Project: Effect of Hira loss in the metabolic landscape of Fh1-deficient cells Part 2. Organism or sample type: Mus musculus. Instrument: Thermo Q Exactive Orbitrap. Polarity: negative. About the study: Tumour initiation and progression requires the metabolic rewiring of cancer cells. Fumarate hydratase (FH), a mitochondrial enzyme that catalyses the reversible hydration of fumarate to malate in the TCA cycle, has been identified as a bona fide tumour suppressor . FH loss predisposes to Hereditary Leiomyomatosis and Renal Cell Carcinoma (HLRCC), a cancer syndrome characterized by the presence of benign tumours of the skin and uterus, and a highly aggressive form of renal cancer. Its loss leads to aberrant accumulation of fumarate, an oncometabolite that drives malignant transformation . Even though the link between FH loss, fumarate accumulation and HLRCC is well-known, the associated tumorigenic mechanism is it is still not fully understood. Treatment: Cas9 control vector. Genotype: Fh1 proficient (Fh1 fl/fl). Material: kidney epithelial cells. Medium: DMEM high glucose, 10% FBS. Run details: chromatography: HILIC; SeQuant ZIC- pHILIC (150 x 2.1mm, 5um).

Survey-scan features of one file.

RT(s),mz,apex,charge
429,421.931,7.4e4,-
430,85.030,5.0e5,-
430,304.016,3.9e5,-
430,170.833,1.3e5,-
430,168.836,1.0e5,-
430,478.139,7.3e4,-
432,306.013,2.8e5,-
432,363.972,1.7e5,-
432,152.872,1.1e5,-
432,365.969,8.7e4,-
432,573.063,8.2e4,-
433,92.928,7.4e5,-
433,136.892,6.4e5,-
433,256.060,3.9e5,-
433,132.900,1.3e5,-
433,71.014,1.2e5,-
433,575.060,1.0e5,-
433,154.869,8.9e4,-
433,195.051,7.4e4,-
434,152.884,8.5e4,-
435,117.019,4.9e5,-
435,113.025,2.7e5,-
435,459.142,1.0e5,-
438,417.190,1.3e5,-
438,139.007,1.2e5,-
438,209.067,7.9e4,-
439,94.925,6.1e5,-
439,73.030,5.2e5,-
439,442.162,2.9e5,1
439,71.014,1.7e5,-
439,258.057,1.3e5,-
439,136.863,1.2e5,-
439,149.046,1.1e5,-
440,215.041,4.7e5,-
440,215.047,2.5e5,-
440,323.079,1.8e5,-
440,187.109,9.5e4,-
440,720.157,8.0e4,-
442,366.109,4.5e5,-
442,441.169,2.8e5,-
